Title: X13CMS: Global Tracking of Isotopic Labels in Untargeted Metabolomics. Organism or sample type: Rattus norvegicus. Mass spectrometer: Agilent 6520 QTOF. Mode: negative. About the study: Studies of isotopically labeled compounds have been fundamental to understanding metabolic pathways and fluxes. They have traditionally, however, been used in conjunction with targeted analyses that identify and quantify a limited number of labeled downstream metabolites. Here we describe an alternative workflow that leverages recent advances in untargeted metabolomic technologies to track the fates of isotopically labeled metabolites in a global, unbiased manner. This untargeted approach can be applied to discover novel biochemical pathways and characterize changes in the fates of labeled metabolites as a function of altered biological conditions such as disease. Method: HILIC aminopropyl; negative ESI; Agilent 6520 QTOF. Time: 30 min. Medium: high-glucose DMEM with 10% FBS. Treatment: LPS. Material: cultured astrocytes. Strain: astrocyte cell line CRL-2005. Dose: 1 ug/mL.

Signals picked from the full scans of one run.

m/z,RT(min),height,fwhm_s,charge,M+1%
827.509,16.67,3.2e3,6,-,-
783.025,16.67,3.0e3,75,-,-
777.049,16.67,2.6e3,8,-,-
910.503,16.67,2.5e3,8,-,-
1074.500,16.67,2.3e3,10,-,-
1248.992,16.67,2.2e3,5,-,-
1266.508,16.68,2.4e3,8,-,-
828.027,16.68,2.2e3,6,-,-
1086.509,16.68,2.2e3,8,-,-
932.011,16.70,5.4e3,72,-,-
1014.012,16.70,4.4e3,72,-,-
1293.992,16.70,3.0e3,45,-,-
922.515,16.70,2.7e3,13,-,-
1280.995,16.70,2.6e3,14,-,-
859.031,16.70,2.4e3,10,-,-
1004.522,16.70,2.3e3,11,-,-
673.071,16.70,2.3e3,8,-,-
455.011,16.71,6.2e3,105,-,-
619.016,16.71,5.6e3,107,-,-
797.502,16.71,3.5e3,11,-,-
1376.986,16.71,2.8e3,34,-,-
891.500,16.71,2.2e3,10,-,-
745.502,16.71,2.2e3,11,-,-
908.033,16.73,8.4e3,23,-,-
1034.504,16.73,2.6e3,11,-,-
1400.990,16.73,2.3e3,8,-,-
1423.991,16.73,2.3e3,17,-,-
924.983,16.73,2.2e3,19,-,-
903.994,16.75,4.5e3,114,-,-
827.029,16.75,3.9e3,17,-,-
1178.008,16.75,3.0e3,65,-,-
1260.002,16.75,2.7e3,52,-,-
993.505,16.75,2.5e3,9,-,-
1382.994,16.75,2.5e3,26,-,-
1394.989,16.75,2.3e3,12,-,-
781.028,16.76,3.0e3,8,-,-
1128.024,16.76,2.8e3,35,-,-
1150.000,16.76,2.7e3,44,-,-
1130.987,16.76,2.3e3,35,-,-
951.511,16.76,2.2e3,8,-,-
1096.010,16.78,3.7e3,74,-,-
1024.003,16.78,2.6e3,14,-,-
990.010,16.79,7.9e3,95,-,-
809.011,16.79,4.7e3,54,-,-
1113.507,16.79,3.5e3,88,-,-
212.059,16.79,3.1e3,10,-,-
1469.981,16.79,2.3e3,13,1,114
985.998,16.81,3.7e3,100,-,-
1317.990,16.81,3.4e3,89,-,-
979.505,16.81,3.1e3,15,-,-
786.020,16.81,3.0e3,36,-,-
1281.004,16.81,2.5e3,44,1,100
881.515,16.81,2.4e3,12,-,-
896.490,16.81,2.3e3,11,-,-
1231.999,16.81,2.2e3,22,-,-
1148.994,16.82,5.2e3,101,-,-
1084.518,16.82,4.0e3,83,-,-
963.021,16.82,3.8e3,58,-,-
1125.521,16.82,3.3e3,59,-,-
1452.998,16.82,2.9e3,62,-,-
1014.511,16.82,2.6e3,24,-,-
744.499,16.82,2.6e3,31,-,-
1116.514,16.82,2.3e3,25,-,-
1249.993,16.82,2.3e3,11,1,90
964.025,16.84,3.9e3,62,-,-
1207.516,16.84,3.0e3,69,-,-
1199.009,16.84,2.3e3,20,-,-
1289.008,16.85,5.0e3,83,-,-
1318.988,16.85,2.9e3,75,-,-
1225.502,16.85,2.7e3,19,-,-
1371.995,16.85,2.7e3,19,-,-
1183.495,16.85,2.5e3,14,-,-
1003.522,16.85,2.5e3,11,-,-
921.013,16.87,3.3e3,34,-,-
859.043,16.87,2.8e3,11,-,-
1074.025,16.87,2.7e3,25,-,-
1104.020,16.87,2.4e3,13,-,-
1255.992,16.87,2.4e3,38,-,-
1464.989,16.87,2.3e3,20,-,-
1254.488,16.87,2.3e3,9,-,-
1170.983,16.87,2.2e3,28,-,-
879.518,16.89,5.7e3,49,-,-
701.018,16.89,5.6e3,95,-,-
1194.998,16.89,4.4e3,81,-,-
1235.999,16.89,4.2e3,86,-,-
1055.009,16.89,3.5e3,54,-,-
1277.996,16.89,3.3e3,53,-,-
1341.996,16.89,2.6e3,48,-,-
1440.992,16.89,2.5e3,38,-,-
1320.009,16.89,2.4e3,20,-,-
850.510,16.89,2.3e3,11,-,-
961.519,16.90,5.1e3,87,-,-
881.032,16.90,4.8e3,40,-,-
1266.997,16.90,3.5e3,71,-,-
778.039,16.90,2.6e3,20,-,-
914.960,16.90,2.4e3,8,-,-
1002.014,16.92,8.1e3,82,-,-
1248.001,16.92,4.5e3,83,-,-
161.045,16.92,2.7e3,8,-,-
973.509,16.92,2.5e3,30,-,-
